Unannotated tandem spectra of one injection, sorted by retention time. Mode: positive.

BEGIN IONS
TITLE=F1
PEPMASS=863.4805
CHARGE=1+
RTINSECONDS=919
93.1008 59
140.8632 69
184.0736 540
207.9984 255
227.0938 68
241.9044 56
328.0281 65
363.2898 225
364.2935 129
385.2753 133
386.2772 81
722.0356 88
817.6987 71
863.4841 999
END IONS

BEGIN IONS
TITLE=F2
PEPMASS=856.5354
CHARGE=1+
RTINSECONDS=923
65.9692 51
83.9956 48
128.0570 55
184.0736 999
207.9987 715
243.0512 55
497.2051 100
498.2089 260
673.5103 243
END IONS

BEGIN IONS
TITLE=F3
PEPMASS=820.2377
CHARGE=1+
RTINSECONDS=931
59.0613 120
184.0734 353
223.0638 548
297.0823 168
299.0621 248
323.0792 755
355.0699 999
356.0713 81
359.0285 279
371.1011 668
397.0987 411
429.0893 474
445.1196 209
471.1185 154
END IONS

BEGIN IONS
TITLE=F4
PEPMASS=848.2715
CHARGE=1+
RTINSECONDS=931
118.1360 60
166.8723 63
184.0734 999
223.0647 104
371.1035 95
465.4224 72
571.4717 220
663.6146 86
END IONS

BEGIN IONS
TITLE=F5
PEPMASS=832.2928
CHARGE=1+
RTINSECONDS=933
69.0455 166
74.0607 44
74.0972 999
184.0734 437
355.0705 148
END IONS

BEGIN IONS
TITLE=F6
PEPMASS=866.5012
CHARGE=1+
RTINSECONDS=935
76.0543 62
153.1909 66
184.0737 811
195.0033 999
196.0061 70
308.9387 121
357.0676 150
694.4886 521
722.7852 100
866.4904 131
END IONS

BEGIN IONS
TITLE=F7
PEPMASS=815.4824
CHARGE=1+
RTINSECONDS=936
60.8915 40
65.0945 38
96.9650 34
98.1259 33
129.0954 33
184.0734 999
195.0033 445
630.5483 42
643.4670 196
END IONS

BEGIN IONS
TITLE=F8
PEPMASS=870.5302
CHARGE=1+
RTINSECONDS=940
86.0973 39
95.0864 44
109.8661 43
172.9012 42
184.0734 999
186.9047 41
269.2289 42
385.2752 162
387.2898 130
388.2944 83
519.6045 42
555.7425 45
671.5018 239
746.7913 48
END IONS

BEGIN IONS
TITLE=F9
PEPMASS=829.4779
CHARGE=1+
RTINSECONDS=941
66.9450 60
134.9821 103
166.8941 56
184.0735 999
207.9968 67
494.4915 75
717.4871 913
829.4780 220
END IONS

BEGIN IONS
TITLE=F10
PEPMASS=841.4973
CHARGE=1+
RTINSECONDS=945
184.0732 741
195.0031 999
207.9988 116
220.9029 65
349.0781 68
466.3387 72
515.1684 75
655.5652 98
656.5700 782
669.4844 422
841.4880 75
END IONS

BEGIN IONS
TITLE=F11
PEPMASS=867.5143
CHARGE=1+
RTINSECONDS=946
184.0735 999
253.3164 52
260.0249 51
290.2009 54
383.2567 77
400.4368 56
409.2716 70
481.2340 482
507.2482 737
644.4832 55
736.3157 65
END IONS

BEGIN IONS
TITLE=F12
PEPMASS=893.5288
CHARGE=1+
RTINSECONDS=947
184.0737 367
407.2568 98
411.2871 191
505.2339 999
509.2645 867
721.9588 101
END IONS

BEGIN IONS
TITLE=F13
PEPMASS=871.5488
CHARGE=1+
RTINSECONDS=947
184.0735 327
385.2740 903
389.3052 999
405.1596 46
538.7133 47
625.5776 40
799.8566 45
813.4652 316
END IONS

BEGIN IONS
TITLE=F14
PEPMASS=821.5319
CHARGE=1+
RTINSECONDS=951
81.0708 37
146.0041 39
184.0733 999
228.8528 42
337.2726 146
339.2500 71
339.2898 971
385.2730 545
545.4982 50
625.9372 52
645.3948 46
721.9681 61
END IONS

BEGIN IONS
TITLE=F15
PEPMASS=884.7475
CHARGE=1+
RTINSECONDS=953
88.0227 58
184.0738 282
185.0759 61
253.8034 57
262.1119 62
320.9680 58
340.4021 57
530.5884 67
624.5045 233
698.5176 117
699.5289 999
716.6213 57
721.9916 81
797.5071 86
END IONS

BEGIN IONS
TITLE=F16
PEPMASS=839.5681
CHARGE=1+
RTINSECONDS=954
184.0736 498
185.0774 60
339.2896 999
340.2930 881
385.2737 641
386.2772 743
654.5525 113
END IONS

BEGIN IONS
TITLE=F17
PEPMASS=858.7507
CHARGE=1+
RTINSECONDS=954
184.0736 464
207.9982 984
312.8656 46
324.9558 39
345.0299 43
367.3367 166
408.0998 47
524.2453 41
622.8513 43
647.1272 44
651.5339 60
673.5168 999
673.6219 88
771.4932 52
END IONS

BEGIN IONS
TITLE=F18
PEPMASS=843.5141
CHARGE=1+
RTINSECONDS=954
120.9663 81
184.0734 999
185.0771 90
186.0775 32
340.2953 73
407.2562 91
408.2552 89
459.2489 366
460.2514 326
505.2335 495
506.2370 690
659.5992 163
END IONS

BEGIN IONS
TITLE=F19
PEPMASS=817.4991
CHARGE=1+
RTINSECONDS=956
83.9133 31
184.0736 713
185.0785 32
187.9635 36
195.0028 999
331.9156 36
345.6950 36
433.2300 59
623.5015 55
632.5691 73
645.4844 335
817.4973 160
END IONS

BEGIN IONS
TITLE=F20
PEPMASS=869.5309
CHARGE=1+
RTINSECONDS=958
81.0319 44
184.0732 442
383.2570 90
386.9414 57
389.3030 66
411.2868 71
428.7984 51
481.2335 999
509.2639 786
869.5234 66
END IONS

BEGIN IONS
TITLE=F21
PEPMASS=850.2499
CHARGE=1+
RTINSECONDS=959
131.9532 50
184.0733 999
239.0953 97
332.2209 52
355.0703 122
359.0288 54
371.1017 98
586.2950 54
628.2578 50
665.5128 122
667.4680 218
722.0377 77
791.4583 97
792.4744 78
END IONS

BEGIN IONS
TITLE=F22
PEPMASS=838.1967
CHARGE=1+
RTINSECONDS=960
79.9440 31
167.0562 32
184.0736 680
339.2896 999
341.3038 47
355.0695 46
357.0687 31
371.1705 44
385.2729 377
651.5320 46
652.5385 736
653.5458 673
749.7925 43
END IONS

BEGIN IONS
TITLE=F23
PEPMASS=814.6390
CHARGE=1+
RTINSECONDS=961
184.0734 909
207.9989 36
252.2679 33
264.2689 338
325.3118 45
339.2895 999
361.2732 564
370.3310 51
604.5662 155
616.4743 38
616.5666 591
629.5468 135
634.5781 397
796.6287 162
END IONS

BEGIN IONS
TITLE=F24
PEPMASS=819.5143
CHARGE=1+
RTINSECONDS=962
73.9455 30
184.0735 999
242.8150 37
263.2048 30
459.2476 194
460.2503 149
481.2328 304
482.2365 308
635.5894 64
721.9611 38
END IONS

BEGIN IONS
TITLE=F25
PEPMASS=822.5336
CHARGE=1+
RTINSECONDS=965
64.0648 43
105.8982 43
184.0734 999
262.2523 350
264.2672 65
339.2909 61
532.5087 89
544.5098 859
546.5190 73
562.5192 532
724.5672 251
734.4330 98
END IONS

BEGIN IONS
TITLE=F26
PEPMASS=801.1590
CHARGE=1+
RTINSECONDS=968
73.0477 279
91.0580 511
149.0448 400
167.0557 680
184.0735 999
221.0851 335
225.0434 223
239.0951 904
299.0638 98
355.0706 187
418.9959 368
475.0022 228
534.9714 626
608.9901 492
END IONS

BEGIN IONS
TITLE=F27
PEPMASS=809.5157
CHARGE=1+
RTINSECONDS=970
184.0732 712
185.0764 97
549.4881 999
624.5061 250
END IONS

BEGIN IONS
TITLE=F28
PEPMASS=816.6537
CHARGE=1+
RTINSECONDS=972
184.0735 999
264.2680 135
339.2895 254
354.3367 104
363.2898 216
588.5702 74
600.5696 56
618.5826 259
631.5659 141
636.5916 185
798.6427 74
816.6481 65
END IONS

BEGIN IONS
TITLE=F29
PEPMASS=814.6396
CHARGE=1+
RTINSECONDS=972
184.0735 999
252.2697 69
264.2684 340
325.3091 103
339.2891 397
361.2737 317
370.3310 129
604.5657 168
616.5659 509
629.5457 91
634.5775 415
722.6674 46
796.6266 121
814.6450 258
END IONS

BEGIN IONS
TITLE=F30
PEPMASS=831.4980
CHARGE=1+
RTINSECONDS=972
184.0734 999
185.0773 124
207.9986 37
283.0193 424
549.4866 31
721.8752 33
END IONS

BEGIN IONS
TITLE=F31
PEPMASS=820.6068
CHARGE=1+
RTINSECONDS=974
184.0735 999
185.0773 72
186.0775 30
262.2518 125
544.5087 236
562.5193 141
724.5772 114
END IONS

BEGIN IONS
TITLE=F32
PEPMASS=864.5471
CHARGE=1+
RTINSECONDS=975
72.0815 185
170.0577 310
184.0734 152
365.3055 91
385.2740 100
695.5040 999
END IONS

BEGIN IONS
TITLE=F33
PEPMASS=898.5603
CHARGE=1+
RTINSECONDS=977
102.0556 123
147.0765 39
184.0734 740
298.9926 340
600.5062 51
608.3925 58
654.3892 34
699.5357 999
821.3936 34
END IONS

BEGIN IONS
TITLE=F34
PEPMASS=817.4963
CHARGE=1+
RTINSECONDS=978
184.0734 662
185.0776 66
195.0031 999
355.0699 47
619.5875 45
623.5042 91
632.5690 83
637.5939 47
645.4852 495
817.4988 314
END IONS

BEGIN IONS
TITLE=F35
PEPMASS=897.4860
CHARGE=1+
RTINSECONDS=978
147.0779 32
184.0745 105
298.9926 999
299.0244 33
599.5015 100
637.4569 44
765.6921 33
897.4880 554
END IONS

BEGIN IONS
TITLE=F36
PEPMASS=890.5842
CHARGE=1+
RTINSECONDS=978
66.9441 36
184.0737 179
196.2196 37
313.2751 76
387.2902 731
389.3051 999
421.4791 44
442.0545 45
599.5060 459
722.0729 70
END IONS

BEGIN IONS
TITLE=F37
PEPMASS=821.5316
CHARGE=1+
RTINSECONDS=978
184.0734 999
185.0775 122
339.2887 170
367.2614 36
385.2754 32
623.5018 44
649.5197 616
END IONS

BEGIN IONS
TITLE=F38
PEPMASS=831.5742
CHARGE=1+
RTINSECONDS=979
184.0734 999
185.0773 120
207.9983 425
485.8523 32
561.2147 32
646.4856 149
655.0231 33
674.5211 102
790.7913 33
END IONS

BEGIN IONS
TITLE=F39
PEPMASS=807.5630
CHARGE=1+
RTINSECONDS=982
184.0735 999
185.0770 291
186.0778 204
807.5646 74
END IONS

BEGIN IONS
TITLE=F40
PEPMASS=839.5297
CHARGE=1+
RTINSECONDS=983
93.0704 35
386.2767 31
650.5226 285
696.5071 177
697.5101 151
698.5135 999
END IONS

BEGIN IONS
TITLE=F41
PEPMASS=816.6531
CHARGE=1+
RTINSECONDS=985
184.0733 767
239.0949 34
299.0616 56
313.2742 55
339.2895 194
355.0706 119
356.0684 79
363.2892 193
599.5036 211
600.5732 48
618.5817 109
631.5665 80
636.5927 999
654.6030 214
END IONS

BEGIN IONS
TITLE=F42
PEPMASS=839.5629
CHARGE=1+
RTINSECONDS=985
91.0548 34
93.0705 39
386.2775 35
623.5026 38
649.5184 45
650.5228 485
696.5070 178
697.5108 167
698.5137 999
END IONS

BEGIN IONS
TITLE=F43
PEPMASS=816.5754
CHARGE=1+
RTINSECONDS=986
184.0734 999
185.0775 38
264.2695 38
313.2735 165
339.2895 188
363.2887 140
588.5697 50
599.5037 706
600.5747 113
618.5797 113
631.5661 80
636.5928 360
654.6006 70
798.6401 48
END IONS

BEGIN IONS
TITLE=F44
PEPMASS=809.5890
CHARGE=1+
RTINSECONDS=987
184.0734 999
185.0770 166
186.0777 52
623.5042 62
624.5068 776
668.5298 34
809.5936 58
END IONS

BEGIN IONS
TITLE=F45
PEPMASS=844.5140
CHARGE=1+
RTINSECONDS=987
184.0735 999
195.0031 131
222.0142 200
339.2893 187
352.0334 31
363.2884 162
599.5036 45
610.0717 35
659.5955 286
672.5042 114
844.5136 109
END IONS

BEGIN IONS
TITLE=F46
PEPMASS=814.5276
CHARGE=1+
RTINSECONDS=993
184.0734 88
203.1797 42
269.2263 46
339.2894 278
386.2767 46
599.5043 57
625.5193 999
673.5106 248
END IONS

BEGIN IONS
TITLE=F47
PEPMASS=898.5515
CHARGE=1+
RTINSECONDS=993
67.0216 53
132.0700 53
184.0734 846
241.1172 55
327.2885 68
357.3544 65
637.5150 113
638.5205 999
777.9259 60
END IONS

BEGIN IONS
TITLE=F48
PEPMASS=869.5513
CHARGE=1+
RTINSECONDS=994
71.0863 208
85.1019 86
184.0734 999
194.0345 38
460.2152 42
526.3306 58
609.5177 68
610.5310 473
625.5108 57
627.5199 82
END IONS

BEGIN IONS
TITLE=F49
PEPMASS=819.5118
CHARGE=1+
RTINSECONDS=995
87.0924 365
104.9548 77
184.0735 999
185.0761 89
195.0032 783
197.0076 110
214.0760 74
310.8972 69
392.9455 65
423.3250 68
497.8969 67
562.9887 71
609.9930 92
649.5034 352
END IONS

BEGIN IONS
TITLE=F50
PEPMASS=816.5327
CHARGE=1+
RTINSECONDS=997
184.0734 818
339.2888 127
340.2923 144
341.2955 82
387.2810 71
625.5192 119
626.5233 166
627.5261 999
631.5685 95
636.5908 84
647.5020 50
673.5105 159
674.5137 118
675.5166 463
END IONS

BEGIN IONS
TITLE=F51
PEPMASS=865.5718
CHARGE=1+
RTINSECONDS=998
85.0767 999
131.0815 217
131.1180 48
184.0737 268
551.3842 30
721.9116 32
END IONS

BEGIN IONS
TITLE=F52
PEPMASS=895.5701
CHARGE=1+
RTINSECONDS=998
69.0707 73
83.0865 77
95.0862 74
97.1018 225
109.1016 66
111.1174 54
116.0712 63
135.1168 71
184.0736 96
283.0191 86
307.2982 60
623.5003 222
635.5414 999
722.0295 99
END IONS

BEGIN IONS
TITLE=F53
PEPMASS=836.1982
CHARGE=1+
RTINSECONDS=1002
88.0399 47
116.0710 83
184.0735 325
185.0770 44
355.0697 43
475.0045 38
563.0757 35
623.5036 277
649.5206 46
650.5232 128
651.5323 999
695.5038 118
END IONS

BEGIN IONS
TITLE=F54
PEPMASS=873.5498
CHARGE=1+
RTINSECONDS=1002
184.0734 453
203.1810 48
269.2262 43
327.2894 441
328.1028 38
613.5186 999
688.6288 121
END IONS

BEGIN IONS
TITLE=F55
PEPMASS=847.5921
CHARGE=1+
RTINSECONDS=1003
85.0770 58
87.0922 463
184.0735 999
222.0128 71
459.2461 59
509.2636 94
662.6209 385
721.9240 61
END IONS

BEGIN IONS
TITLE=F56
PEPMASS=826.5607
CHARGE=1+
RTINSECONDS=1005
58.0661 204
184.0735 999
264.2690 159
341.3054 60
385.2740 87
546.5244 154
547.5259 66
548.5309 259
564.5372 106
566.5419 156
629.5483 86
637.5186 141
671.5043 302
728.5973 155
END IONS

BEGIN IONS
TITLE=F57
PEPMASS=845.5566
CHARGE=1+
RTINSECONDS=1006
71.0863 298
85.1019 219
184.0734 295
203.1804 54
207.9981 102
585.5242 999
660.5987 30
END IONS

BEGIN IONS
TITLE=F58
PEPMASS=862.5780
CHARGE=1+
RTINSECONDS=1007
71.0863 100
85.1018 43
86.0609 105
88.0399 35
116.0711 116
184.0735 272
269.2272 32
585.5243 999
602.5201 90
649.5178 439
677.5504 593
782.5480 37
END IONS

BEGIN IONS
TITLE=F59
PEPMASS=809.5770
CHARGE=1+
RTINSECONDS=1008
184.0735 999
185.0771 264
186.0779 159
809.5804 59
END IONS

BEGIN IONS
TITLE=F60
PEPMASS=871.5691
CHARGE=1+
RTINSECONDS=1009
69.0708 80
71.0862 62
81.0705 63
83.0862 145
85.1018 43
95.0860 84
97.1017 177
109.1018 46
111.1172 99
123.1175 46
184.0734 117
269.2265 55
307.2998 79
611.5398 999
END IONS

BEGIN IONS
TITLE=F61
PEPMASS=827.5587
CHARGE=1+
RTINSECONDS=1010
117.1027 61
184.0733 999
185.0770 124
264.2686 191
265.2720 120
535.5252 63
547.5275 477
548.5311 117
549.5363 237
565.5383 241
567.5461 104
727.5892 175
729.5984 188
809.5845 91
END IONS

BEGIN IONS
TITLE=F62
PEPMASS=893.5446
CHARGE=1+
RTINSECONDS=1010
184.0739 239
283.0192 999
363.2007 55
489.4085 51
611.5414 446
616.5174 49
633.5192 81
734.8533 56
808.3775 53
893.5505 815
END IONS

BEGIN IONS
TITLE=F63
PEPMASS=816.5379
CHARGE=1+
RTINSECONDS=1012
86.0970 69
104.1076 196
184.0734 999
207.9985 57
388.2950 44
627.5340 442
631.5711 124
675.5291 218
END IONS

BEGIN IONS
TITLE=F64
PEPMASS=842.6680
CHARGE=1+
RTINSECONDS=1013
69.0456 428
85.0767 182
104.1075 150
132.1023 52
170.0577 82
184.0735 999
264.2690 71
367.3203 53
627.5318 170
644.5939 184
657.5746 233
662.6040 90
673.5141 252
721.9297 72
END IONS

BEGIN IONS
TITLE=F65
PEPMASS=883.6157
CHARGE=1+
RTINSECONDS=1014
88.0399 69
116.0709 299
184.0734 999
185.0770 102
339.2895 184
625.5195 907
883.6115 54
END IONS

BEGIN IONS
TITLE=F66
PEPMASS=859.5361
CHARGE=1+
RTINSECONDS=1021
184.0734 999
185.0769 222
186.0778 128
207.9978 48
283.0189 779
577.5208 95
599.5015 85
END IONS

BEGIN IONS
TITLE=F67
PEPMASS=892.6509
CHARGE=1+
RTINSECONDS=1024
167.0562 64
184.0734 999
239.0952 82
299.0618 78
355.0705 119
356.0703 96
357.0681 106
359.0282 105
360.0289 96
361.0278 80
430.0895 93
431.0872 87
615.5338 105
806.5696 267
END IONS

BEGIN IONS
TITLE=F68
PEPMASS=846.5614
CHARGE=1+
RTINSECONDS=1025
81.0705 32
88.0399 324
95.0860 37
109.1018 37
116.0709 999
184.0735 52
305.2836 33
364.3212 190
385.2744 92
633.5289 47
661.6104 56
787.4578 31
END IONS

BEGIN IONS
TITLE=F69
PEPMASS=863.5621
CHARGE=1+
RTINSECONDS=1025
88.0399 110
116.0709 479
265.2528 48
339.2891 30
364.3207 36
603.5346 999
633.5244 41
678.5540 140
END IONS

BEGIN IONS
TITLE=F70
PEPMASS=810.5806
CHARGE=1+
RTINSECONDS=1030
184.0734 999
185.0769 384
186.0777 358
187.0810 73
810.5839 84
END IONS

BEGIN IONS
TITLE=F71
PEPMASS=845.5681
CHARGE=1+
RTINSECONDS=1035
184.0733 180
236.0294 999
237.0336 160
660.6005 116
701.5367 68
702.5458 372
703.5488 182
704.5513 730
730.4834 68
END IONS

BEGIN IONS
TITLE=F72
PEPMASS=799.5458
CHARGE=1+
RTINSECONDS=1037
184.0735 456
195.0032 76
203.1797 60
269.2275 56
313.2736 54
339.2899 44
341.3055 347
342.3086 305
361.2765 48
365.3063 50
603.5370 63
615.5348 135
627.5342 94
628.5385 999
END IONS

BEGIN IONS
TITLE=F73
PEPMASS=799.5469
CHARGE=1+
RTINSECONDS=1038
184.0734 645
185.0772 35
203.1806 35
270.2305 35
313.2762 38
341.3039 205
342.3085 349
343.3102 179
604.5320 43
616.5386 97
627.5322 137
628.5386 168
629.5416 999
722.1383 31
END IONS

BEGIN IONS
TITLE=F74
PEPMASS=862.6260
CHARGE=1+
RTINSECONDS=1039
120.9665 31
164.0085 154
184.0735 214
185.0770 49
186.0786 41
367.3202 33
677.5506 999
721.5165 284
819.4934 115
END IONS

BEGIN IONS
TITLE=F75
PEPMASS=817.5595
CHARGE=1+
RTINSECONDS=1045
184.0733 193
203.1798 67
389.3056 137
390.3084 181
628.5385 160
675.5312 50
676.5385 999
END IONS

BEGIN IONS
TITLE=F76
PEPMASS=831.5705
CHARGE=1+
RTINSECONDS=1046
86.0970 377
146.9822 174
184.0737 344
626.5211 63
647.4971 151
648.5056 987
771.4935 69
772.4979 896
831.5704 999
END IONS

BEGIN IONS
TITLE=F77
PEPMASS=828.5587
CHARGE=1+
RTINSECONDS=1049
107.0861 31
179.9828 144
184.0734 406
551.5012 36
629.5410 104
643.5503 75
645.4787 83
687.5358 999
769.4767 44
END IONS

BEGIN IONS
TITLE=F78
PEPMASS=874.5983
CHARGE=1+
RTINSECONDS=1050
184.0734 999
223.9726 102
262.2527 413
596.5786 185
614.5893 284
689.6450 181
776.6401 453
874.5895 83
END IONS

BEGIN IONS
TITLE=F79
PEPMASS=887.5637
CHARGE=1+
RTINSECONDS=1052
184.0735 383
185.0769 105
186.0780 63
203.1791 57
269.2266 65
341.3052 430
627.5347 999
702.5479 60
END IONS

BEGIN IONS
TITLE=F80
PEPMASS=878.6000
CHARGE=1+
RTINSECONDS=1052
102.0558 44
130.0865 242
184.0734 878
264.2684 399
588.5714 135
600.5717 999
602.5837 98
604.5388 38
618.5826 541
651.5321 142
780.6339 555
END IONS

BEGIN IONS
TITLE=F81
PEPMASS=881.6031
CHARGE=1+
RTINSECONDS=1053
116.0711 156
184.0741 173
264.2701 45
438.7522 31
601.5822 85
603.5818 46
604.5349 48
651.5351 999
696.5076 358
722.1176 41
783.6478 36
END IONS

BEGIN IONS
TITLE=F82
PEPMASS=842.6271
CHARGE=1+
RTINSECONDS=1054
184.0735 999
185.0768 109
186.0781 66
600.5049 69
659.6011 124
703.5549 87
758.5602 37
END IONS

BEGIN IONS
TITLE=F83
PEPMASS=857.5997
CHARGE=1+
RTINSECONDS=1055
88.0399 49
116.0709 232
184.0731 36
341.3051 206
627.5350 999
END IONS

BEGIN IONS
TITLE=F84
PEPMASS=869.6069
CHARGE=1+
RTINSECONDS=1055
184.0734 999
185.0770 119
357.0684 32
385.2738 74
386.2759 91
652.5367 192
728.5594 42
END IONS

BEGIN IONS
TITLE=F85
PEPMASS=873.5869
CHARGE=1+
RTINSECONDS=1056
71.0863 233
85.1020 194
184.0732 261
269.2274 31
613.5558 999
END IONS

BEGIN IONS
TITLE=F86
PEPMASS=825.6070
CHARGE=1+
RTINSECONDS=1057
87.0925 205
88.0399 47
88.0825 38
116.0710 161
141.0816 41
184.0735 999
185.0774 233
186.0791 82
236.0087 39
339.2888 50
389.3045 145
437.2639 39
625.5206 365
735.8384 39
END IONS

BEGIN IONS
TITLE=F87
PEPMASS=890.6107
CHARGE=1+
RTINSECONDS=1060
71.0863 71
85.1017 52
159.8906 48
184.0736 676
240.0979 51
264.2683 50
470.9473 51
548.5385 235
613.5551 999
630.5535 392
705.5800 717
722.1480 48
726.4621 49
746.5649 239
END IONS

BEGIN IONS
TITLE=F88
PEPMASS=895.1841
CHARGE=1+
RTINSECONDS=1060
91.0579 261
149.0451 219
167.0549 536
184.0735 999
239.0951 565
299.0628 307
534.9703 221
535.9713 249
595.9428 432
609.9907 207
668.9500 211
669.9596 513
684.0093 428
808.5797 220
END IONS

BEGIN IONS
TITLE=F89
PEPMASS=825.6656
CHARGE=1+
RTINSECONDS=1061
87.0923 181
184.0731 394
262.2529 286
263.2573 165
264.2692 237
339.2898 109
385.2743 109
615.5913 196
625.5179 456
626.5899 105
627.5912 999
629.6030 131
645.6009 637
807.6496 227
END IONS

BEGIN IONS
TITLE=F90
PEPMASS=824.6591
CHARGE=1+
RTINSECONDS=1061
71.0863 44
184.0733 413
185.0770 68
262.2530 338
264.2685 295
385.2738 202
389.3049 43
440.2918 57
614.5870 184
626.5879 999
628.6028 127
639.5656 154
644.5980 481
806.6514 153
END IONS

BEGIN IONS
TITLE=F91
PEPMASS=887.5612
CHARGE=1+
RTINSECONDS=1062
184.0735 466
185.0779 72
203.1798 95
207.9982 43
262.2525 102
264.2688 125
265.2723 45
269.2274 45
341.3048 527
626.5853 110
627.5198 999
645.5987 126
702.5524 139
807.6565 243
END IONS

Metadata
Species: Mus musculus
MS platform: Q Exactive
Preparation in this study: Mouse whole brain chloroform lipid extract diluted 3x; reverse phase LC, Q Exactive, positive electrospray, MS/MS with inclusion list at several collision energies.
This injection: material: whole brain; genotype: wild type; extract: chloroform lipid extract, 3x diluted
Project: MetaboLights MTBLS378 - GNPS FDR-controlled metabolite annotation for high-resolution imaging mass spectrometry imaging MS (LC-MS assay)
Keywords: GNPS Metabolomics MetaboLights
Accession: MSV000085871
